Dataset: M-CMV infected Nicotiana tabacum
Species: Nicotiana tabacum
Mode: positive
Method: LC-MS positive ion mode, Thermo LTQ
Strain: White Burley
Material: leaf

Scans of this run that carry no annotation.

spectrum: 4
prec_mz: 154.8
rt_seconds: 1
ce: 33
Mass	intensity
136.9	999
135.8	566
155.0	117
110.0	116
109.0	106
122.8	101
138.0	84
125.8	79
127.0	51
121.9	44
94.9	32
113.0	31
108.1	29
118.9	26
112.0	21
81.0	19
111.1	12
96.9	12
98.9	11
$$$$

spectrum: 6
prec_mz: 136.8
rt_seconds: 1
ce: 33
Mass	intensity
118.8	999
136.9	24
$$$$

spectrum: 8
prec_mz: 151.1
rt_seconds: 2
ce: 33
Mass	intensity
132.8	999
123.1	432
151.0	204
123.9	54
122.0	50
131.3	44
88.9	16
117.9	14
107.0	11
$$$$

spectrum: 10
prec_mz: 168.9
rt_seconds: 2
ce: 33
Mass	intensity
141.1	999
150.9	645
149.9	298
152.0	266
140.1	127
123.0	37
121.9	34
133.0	24
131.9	21
124.9	18
137.0	17
85.0	16
108.8	16
169.0	13
126.9	12
$$$$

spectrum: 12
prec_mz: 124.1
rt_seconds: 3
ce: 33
Mass	intensity
106.8	999
123.9	690
67.9	133
56.9	26
95.1	12
105.1	10
$$$$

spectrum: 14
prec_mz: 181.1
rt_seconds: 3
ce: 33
Mass	intensity
134.0	999
133.0	559
163.0	332
134.9	314
162.0	105
164.0	47
149.0	43
131.9	28
161.0	25
136.0	25
152.1	19
153.0	16
$$$$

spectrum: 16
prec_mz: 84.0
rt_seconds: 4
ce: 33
Mass	intensity
83.9	999
83.1	41
$$$$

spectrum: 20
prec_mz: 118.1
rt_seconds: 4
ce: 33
Mass	intensity
117.9	999
99.9	41
71.9	31
74.9	25
101.0	20
98.8	19
84.9	17
73.9	8
89.9	7
$$$$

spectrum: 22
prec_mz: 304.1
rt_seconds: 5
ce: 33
Mass	intensity
287.0	999
199.1	210
286.3	176
285.1	31
111.0	19
257.1	12
272.0	12
258.2	11
$$$$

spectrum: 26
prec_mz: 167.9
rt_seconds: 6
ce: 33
Mass	intensity
149.9	999
151.1	952
149.0	351
140.0	210
121.0	161
122.1	137
134.9	125
139.0	94
84.0	74
123.0	61
131.9	55
168.0	52
136.0	35
125.2	31
84.9	29
109.1	25
138.1	15
124.3	15
153.0	14
137.0	13
111.1	12
132.9	11
107.0	11
$$$$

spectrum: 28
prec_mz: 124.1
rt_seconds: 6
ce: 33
Mass	intensity
106.9	999
123.8	673
67.8	121
57.0	19
95.0	12
$$$$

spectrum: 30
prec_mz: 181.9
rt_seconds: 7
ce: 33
Mass	intensity
134.1	999
133.1	466
135.0	348
164.0	270
163.2	126
136.0	62
165.0	48
149.0	35
161.9	29
161.1	22
150.1	14
182.0	13
153.0	13
154.1	11
180.1	11
$$$$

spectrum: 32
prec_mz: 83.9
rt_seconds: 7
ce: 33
Mass	intensity
83.9	999
83.0	36
$$$$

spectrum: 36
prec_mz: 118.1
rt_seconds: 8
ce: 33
Mass	intensity
117.9	999
99.9	40
71.9	29
100.9	24
84.9	19
74.7	16
98.8	13
74.0	10
89.9	9
$$$$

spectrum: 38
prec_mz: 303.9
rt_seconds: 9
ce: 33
Mass	intensity
286.9	999
199.1	223
286.2	170
285.2	39
111.0	29
270.9	11
$$$$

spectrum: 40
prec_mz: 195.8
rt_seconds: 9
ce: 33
Mass	intensity
178.0	999
162.9	975
164.0	950
177.0	544
179.0	475
151.0	180
134.1	148
150.0	121
167.0	118
88.9	116
133.1	114
149.0	113
137.9	87
135.1	73
136.0	62
181.9	60
152.1	47
159.0	47
153.1	37
161.0	35
139.1	30
154.2	30
160.1	29
125.2	27
137.1	21
168.1	20
196.1	20
110.9	19
139.9	17
112.1	16
106.9	16
82.9	15
119.1	15
123.0	14
121.1	13
109.8	12
$$$$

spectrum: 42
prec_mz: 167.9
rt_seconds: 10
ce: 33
Mass	intensity
149.9	999
151.0	862
149.1	528
140.0	223
121.0	214
134.9	163
139.0	121
122.0	98
123.0	66
131.9	54
131.1	47
168.0	39
84.0	30
141.0	26
85.0	24
124.9	22
136.0	21
152.8	20
138.0	18
133.0	18
106.8	15
60.9	15
111.1	15
130.0	14
137.0	12
109.1	11
123.8	11
$$$$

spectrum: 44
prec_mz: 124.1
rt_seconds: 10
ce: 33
Mass	intensity
106.9	999
124.0	660
67.9	108
105.9	40
56.7	27
95.0	18
$$$$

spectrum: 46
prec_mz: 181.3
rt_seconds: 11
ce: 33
Mass	intensity
134.0	999
132.9	528
134.9	443
162.9	252
161.9	72
164.1	60
148.9	59
135.9	54
132.1	39
152.9	27
152.0	25
160.9	16
180.9	15
$$$$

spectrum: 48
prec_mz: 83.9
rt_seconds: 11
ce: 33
Mass	intensity
83.9	999
$$$$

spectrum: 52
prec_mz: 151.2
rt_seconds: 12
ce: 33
Mass	intensity
123.0	999
132.9	403
151.1	402
131.8	363
124.1	182
122.0	175
131.1	59
89.0	42
134.0	39
104.8	34
107.0	22
109.0	17
$$$$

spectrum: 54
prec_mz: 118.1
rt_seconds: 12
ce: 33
Mass	intensity
118.0	999
99.9	41
72.0	31
84.9	18
100.8	17
74.7	14
99.0	9
90.0	6
84.0	5
$$$$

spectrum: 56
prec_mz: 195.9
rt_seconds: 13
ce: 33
Mass	intensity
164.0	999
178.0	908
162.9	775
177.0	529
179.1	372
134.0	139
151.0	127
149.1	102
167.0	91
135.0	90
132.9	84
88.9	83
150.1	78
137.8	74
168.0	66
152.2	57
135.9	48
153.0	45
195.9	41
182.1	36
139.1	34
159.1	34
161.0	30
107.2	26
154.1	25
111.0	23
181.1	20
169.1	20
136.9	19
112.0	19
165.0	17
119.0	16
122.9	16
90.0	15
186.4	15
120.1	14
$$$$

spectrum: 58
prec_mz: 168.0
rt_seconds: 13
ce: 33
Mass	intensity
149.9	999
151.0	870
149.0	352
140.0	215
120.9	132
134.9	125
122.0	96
122.9	75
139.1	69
168.0	62
131.9	53
83.9	38
125.0	34
107.0	27
85.1	22
133.1	22
125.9	22
148.3	22
131.0	19
152.8	17
136.1	17
123.9	17
60.8	15
141.0	13
96.9	12
$$$$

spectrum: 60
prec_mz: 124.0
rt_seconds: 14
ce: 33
Mass	intensity
106.8	999
124.0	687
67.9	110
106.0	54
56.8	18
95.0	17
$$$$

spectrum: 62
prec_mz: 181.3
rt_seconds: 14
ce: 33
Mass	intensity
134.0	999
133.0	566
135.1	466
163.0	210
164.0	78
162.0	73
136.1	66
149.0	58
132.1	34
160.8	26
153.0	19
152.0	18
179.3	12
181.2	12
$$$$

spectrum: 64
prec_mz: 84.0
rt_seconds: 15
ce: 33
Mass	intensity
83.9	999
83.1	36
$$$$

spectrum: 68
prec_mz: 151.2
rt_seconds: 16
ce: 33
Mass	intensity
123.0	999
151.0	394
131.8	328
132.9	325
124.1	181
122.0	150
88.9	51
133.9	39
105.1	27
107.0	22
109.0	17
134.9	17
$$$$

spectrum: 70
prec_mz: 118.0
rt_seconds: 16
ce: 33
Mass	intensity
117.9	999
100.0	54
71.9	24
85.0	20
99.0	20
101.0	14
74.8	13
74.0	10
89.9	8
73.1	5
88.9	5
$$$$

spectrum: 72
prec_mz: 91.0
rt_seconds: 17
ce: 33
Mass	intensity
90.8	999
73.0	56
$$$$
